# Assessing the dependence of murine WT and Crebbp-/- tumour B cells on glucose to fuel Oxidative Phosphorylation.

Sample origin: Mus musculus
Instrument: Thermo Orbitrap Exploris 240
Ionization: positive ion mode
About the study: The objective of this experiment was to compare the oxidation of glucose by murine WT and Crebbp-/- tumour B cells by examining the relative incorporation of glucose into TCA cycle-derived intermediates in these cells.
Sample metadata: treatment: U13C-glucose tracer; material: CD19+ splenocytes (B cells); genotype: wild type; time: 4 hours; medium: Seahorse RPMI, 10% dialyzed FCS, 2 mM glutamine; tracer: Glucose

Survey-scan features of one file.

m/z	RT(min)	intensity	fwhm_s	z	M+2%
118.086	0.23	4.3e5	19	-	-
98.071	0.25	6.6e5	4	-	-
124.087	0.25	2.5e5	5	-	-
212.089	0.25	2.1e5	29	-	-
101.071	0.25	1.7e5	4	-	-
536.141	0.31	4.5e4	56	-	-
103.087	0.37	6.1e5	5	-	-
98.071	0.37	5.2e5	4	-	-
124.087	0.37	1.8e5	5	-	-
215.094	0.44	9.3e4	16	-	-
212.090	0.49	2.2e5	17	-	-
85.076	0.66	2.5e5	4	-	-
103.087	0.66	2.0e5	4	-	-
98.071	0.79	4.3e5	4	-	-
101.071	0.79	2.1e5	4	-	-
124.087	0.79	1.9e5	5	-	-
126.103	0.79	1.1e5	6	-	-
97.076	0.79	6.1e4	7	-	-
492.187	0.79	4.3e4	33	-	-
212.088	0.81	2.3e5	28	-	-
456.156	0.81	4.1e4	27	-	-
183.194	0.82	8.7e4	47	-	-
340.619	0.89	4.2e4	16	-	-
182.190	0.90	7.2e5	18	-	-
103.087	0.90	6.5e5	4	-	-
110.071	0.90	5.4e4	14	-	-
171.116	0.95	7.2e4	6	-	-
95.061	1.00	6.7e5	34	-	-
85.076	1.00	4.7e5	5	-	-
103.087	1.00	4.3e5	4	-	-
98.071	1.00	2.4e5	4	-	-
657.256	1.03	5.1e4	31	-	-
195.121	1.13	9.2e4	25	-	-
212.089	1.15	3.5e5	19	-	-
212.090	1.15	3.1e5	5	-	-
101.071	1.15	1.8e5	4	-	-
124.087	1.15	1.2e5	4	-	-
237.196	1.15	1.1e5	31	-	-
342.202	1.15	9.7e4	5	-	-
212.102	1.16	2.9e5	9	-	-
858.526	1.16	8.6e4	5	-	-
262.144	1.16	6.7e4	5	-	-
668.075	1.16	6.6e4	4	-	-
410.185	1.16	5.6e4	4	-	-
212.089	1.18	3.0e5	10	-	-
280.121	1.18	2.0e5	7	-	-
764.544	1.18	1.8e5	5	-	-
337.274	1.18	1.4e5	6	-	-
422.185	1.18	1.4e5	6	-	-
505.222	1.18	1.2e5	6	-	-
506.205	1.18	1.1e5	5	-	-
438.179	1.18	9.1e4	5	-	-
256.166	1.18	7.2e4	5	-	-
212.138	1.18	5.0e4	7	-	-
396.169	1.18	4.8e4	5	-	-
766.560	1.19	5.9e5	6	1	-
627.535	1.19	5.4e5	9	1	-
834.529	1.19	2.7e5	7	1	-
864.575	1.19	1.8e5	6	1	-
860.544	1.19	1.7e5	8	1	-
339.289	1.19	1.5e5	9	-	-
380.174	1.19	1.1e5	5	-	-
492.324	1.19	9.7e4	6	-	-
283.165	1.19	6.3e4	7	-	-
421.233	1.19	5.4e4	8	-	-
887.565	1.21	4.4e5	6	1	-
760.514	1.21	4.0e5	11	1	-
86.952	1.21	3.9e5	3	-	-
786.529	1.21	3.0e5	7	-	-
92.950	1.21	2.2e5	7	-	-
880.592	1.21	2.1e5	9	-	-
417.159	1.21	1.6e5	7	-	-
724.374	1.21	1.5e5	4	-	-
577.519	1.21	1.4e5	6	-	-
599.504	1.21	1.4e5	6	-	-
90.283	1.21	1.3e5	6	-	-
87.616	1.21	1.3e5	6	-	-
460.294	1.21	1.2e5	5	-	-
734.497	1.21	1.2e5	4	-	-
93.061	1.21	1.1e5	5	-	-
336.311	1.21	9.4e4	5	-	-
90.394	1.21	7.4e4	4	-	-
84.286	1.22	5.4e5	5	-	-
879.570	1.22	4.7e5	8	-	-
740.369	1.22	3.0e5	6	-	-
702.214	1.22	2.3e5	10	-	-
89.842	1.22	1.9e5	12	-	-
605.316	1.22	1.9e5	6	-	-
336.181	1.22	1.3e5	7	-	-
434.780	1.22	1.1e5	6	-	-
810.529	1.24	4.5e5	7	1	-
762.528	1.24	4.2e5	10	1	-
698.500	1.24	3.9e5	13	1	-
425.775	1.24	3.2e5	4	-	-
87.400	1.24	2.5e5	6	-	-
660.578	1.24	1.9e5	8	-	-
773.533	1.24	1.8e5	7	-	-
85.507	1.24	1.7e5	13	-	-
682.364	1.24	1.7e5	6	-	-
538.145	1.24	1.5e5	5	-	-
